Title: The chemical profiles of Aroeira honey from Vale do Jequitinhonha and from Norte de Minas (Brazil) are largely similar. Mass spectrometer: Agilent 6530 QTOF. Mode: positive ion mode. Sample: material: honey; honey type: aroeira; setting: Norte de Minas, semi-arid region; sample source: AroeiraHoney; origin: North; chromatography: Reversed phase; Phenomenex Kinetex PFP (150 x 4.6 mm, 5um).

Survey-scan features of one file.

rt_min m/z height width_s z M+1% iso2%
11.58 227.052 5.3e4 5 1 10 -
11.58 415.158 4.8e4 4 1 16 6
11.58 211.085 2.2e4 5 - - -
11.58 233.069 2.1e4 4 1 11 -
11.58 125.089 1.7e4 5 1 9 -
11.58 416.161 1.1e4 4 1 26 -
11.58 437.141 8.1e3 4 1 24 16
11.58 243.025 7.3e3 6 - - -
11.58 225.014 6.9e3 5 - - -
11.58 421.165 5.4e3 4 1 37 26
11.59 399.180 2.6e4 5 1 36 24
11.59 387.185 8.8e3 5 1 24 22
11.61 107.079 5.7e3 3 - - -
11.66 109.095 5.3e3 8 - - -
11.67 211.059 7.9e3 5 - - -
11.68 122.093 2.7e4 131 - - -
11.68 301.134 7.4e4 5 1 18 3
11.68 149.017 6.3e4 8 1 10 -
11.68 922.010 2.2e4 12 1 20 5
11.68 106.059 9.7e3 4 - - -
11.70 107.067 6.8e3 26 - - -
11.71 130.116 1.8e4 5 1 10 -
11.73 277.127 1.3e4 4 1 19 -
11.74 130.058 6.1e3 4 1 18 -
11.78 293.122 1.6e4 4 1 24 -
11.78 393.110 5.6e3 4 1 23 -
11.79 190.995 1.0e5 4 1 9 2
11.79 135.037 8.1e4 4 1 9 -
11.79 343.042 5.9e4 3 1 15 4
11.79 109.059 2.3e4 6 1 10 -
11.79 327.064 2.0e4 4 1 27 19
11.79 153.048 1.5e4 4 - - -
11.79 495.091 1.1e4 3 1 27 -
11.79 247.994 1.0e4 5 1 18 -
11.79 237.000 7.5e3 5 - - -
11.80 216.044 1.3e4 5 - - -
11.80 250.032 6.9e3 5 - - -
11.80 309.124 6.8e3 4 - - -
11.82 321.117 1.1e4 4 1 24 -
11.83 267.113 2.5e4 4 1 16 -
11.85 137.053 9.5e3 4 1 13 -
11.85 316.112 6.3e3 4 - - -
11.87 345.145 1.2e4 6 1 18 -
11.88 412.169 6.5e3 3 1 35 13
11.95 351.089 6.0e3 32 - - -
11.96 309.124 7.1e3 4 1 19 14
11.96 347.077 6.6e3 38 1 28 -
11.97 334.101 1.6e4 52 - - -
11.97 375.193 8.8e3 10 1 27 -
11.97 315.144 6.7e3 5 - - -
11.98 323.133 1.1e5 4 1 20 3
11.98 178.079 2.5e4 4 1 11 -
11.98 277.127 1.9e4 4 1 26 -
11.98 132.074 1.5e4 4 1 14 -
11.98 305.122 1.2e4 4 1 23 -
11.98 345.115 8.2e3 5 1 23 -
11.99 267.056 1.1e4 34 - - -
11.99 220.105 6.4e3 4 - - -
12.02 377.106 9.3e3 3 - - -
12.02 347.114 8.4e3 46 1 25 -
12.08 279.160 6.3e3 6 - - -
12.08 309.091 5.6e3 4 - - -
12.09 267.062 2.4e4 5 1 14 5
12.09 135.044 8.3e3 5 - - -
12.10 125.986 1.6e4 6 - - -
12.11 141.958 3.5e4 5 1 12 27
12.11 333.104 3.4e4 6 - - -
12.11 128.951 2.1e4 3 - - -
12.11 203.052 1.2e4 5 - - -
12.11 126.972 1.1e4 4 - - -
12.11 211.094 1.0e4 5 1 11 -
12.11 128.986 7.5e3 3 - - -
12.11 184.985 5.5e3 5 - - -
12.12 453.786 2.9e4 3 1 13 -
12.12 301.141 2.3e4 5 1 23 -
12.12 149.023 1.9e4 6 - - -
12.12 122.096 1.1e4 6 - - -
12.12 113.963 5.9e3 4 - - -
12.12 451.790 5.7e3 2 - - -
